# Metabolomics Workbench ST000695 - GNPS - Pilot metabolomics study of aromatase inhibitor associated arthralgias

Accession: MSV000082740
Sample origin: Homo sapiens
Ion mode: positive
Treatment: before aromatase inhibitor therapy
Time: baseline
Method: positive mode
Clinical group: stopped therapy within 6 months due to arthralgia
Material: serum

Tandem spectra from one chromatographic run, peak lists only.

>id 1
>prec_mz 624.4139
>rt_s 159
ProductMz & abundance \\
59.064 & 19 \\
184.074 & 4 \\
185.082 & 6 \\
186.074 & 2 \\
219.172 & 5 \\
219.178 & 4 \\
222.156 & 4 \\
504.288 & 4 \\
506.285 & 3 \\
525.367 & 11 \\
562.292 & 12 \\
562.316 & 51 \\
571.454 & 3 \\
580.322 & 12 \\
589.473 & 4 \\
624.411 & 100 \\
$$$$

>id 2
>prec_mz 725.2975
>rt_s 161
ProductMz & abundance \\
116.968 & 7 \\
195.035 & 100 \\
582.247 & 5 \\
637.297 & 26 \\
638.304 & 7 \\
694.803 & 8 \\
695.295 & 12 \\
695.323 & 9 \\
725.300 & 55 \\
$$$$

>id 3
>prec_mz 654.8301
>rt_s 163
ProductMz & abundance \\
337.024 & 7 \\
393.085 & 8 \\
469.116 & 5 \\
525.178 & 24 \\
581.240 & 76 \\
582.244 & 7 \\
637.302 & 100 \\
638.308 & 19 \\
$$$$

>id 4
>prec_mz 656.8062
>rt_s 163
ProductMz & abundance \\
526.183 & 4 \\
527.183 & 7 \\
581.240 & 6 \\
582.244 & 9 \\
583.245 & 38 \\
637.302 & 15 \\
639.308 & 100 \\
656.808 & 4 \\
$$$$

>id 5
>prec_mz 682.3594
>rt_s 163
ProductMz & abundance \\
525.181 & 2 \\
581.238 & 10 \\
637.301 & 20 \\
682.359 & 100 \\
$$$$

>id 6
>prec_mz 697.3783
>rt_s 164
ProductMz & abundance \\
525.174 & 6 \\
581.237 & 30 \\
637.302 & 100 \\
$$$$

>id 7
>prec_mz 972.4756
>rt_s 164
ProductMz & abundance \\
581.242 & 14 \\
637.302 & 100 \\
654.329 & 24 \\
972.477 & 19 \\
$$$$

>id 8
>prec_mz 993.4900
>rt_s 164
ProductMz & abundance \\
525.175 & 15 \\
581.237 & 35 \\
637.307 & 100 \\
638.311 & 35 \\
654.331 & 15 \\
655.325 & 7 \\
695.365 & 52 \\
696.337 & 11 \\
696.361 & 16 \\
$$$$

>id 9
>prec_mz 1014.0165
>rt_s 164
ProductMz & abundance \\
100.116 & 4 \\
376.308 & 8 \\
376.319 & 12 \\
377.330 & 12 \\
581.246 & 27 \\
637.292 & 100 \\
638.303 & 40 \\
638.338 & 13 \\
654.335 & 43 \\
656.782 & 11 \\
659.287 & 19 \\
661.603 & 8 \\
736.405 & 64 \\
737.401 & 37 \\
894.237 & 9 \\
974.411 & 15 \\
974.940 & 25 \\
975.419 & 60 \\
975.452 & 13 \\
1014.014 & 32 \\
$$$$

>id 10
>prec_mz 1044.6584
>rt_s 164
ProductMz & abundance \\
195.123 & 25 \\
391.342 & 44 \\
408.367 & 100 \\
637.325 & 5 \\
974.932 & 6 \\
984.513 & 10 \\
1044.669 & 11 \\
$$$$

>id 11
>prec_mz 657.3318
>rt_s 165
ProductMz & abundance \\
528.189 & 5 \\
581.238 & 4 \\
583.246 & 10 \\
584.249 & 30 \\
637.302 & 13 \\
638.304 & 9 \\
639.311 & 8 \\
640.312 & 100 \\
657.332 & 25 \\
$$$$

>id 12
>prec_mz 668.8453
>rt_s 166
ProductMz & abundance \\
337.027 & 4 \\
525.176 & 6 \\
526.183 & 8 \\
581.241 & 37 \\
582.241 & 10 \\
582.272 & 6 \\
637.301 & 100 \\
638.309 & 53 \\
654.336 & 18 \\
655.318 & 7 \\
655.333 & 17 \\
660.293 & 4 \\
$$$$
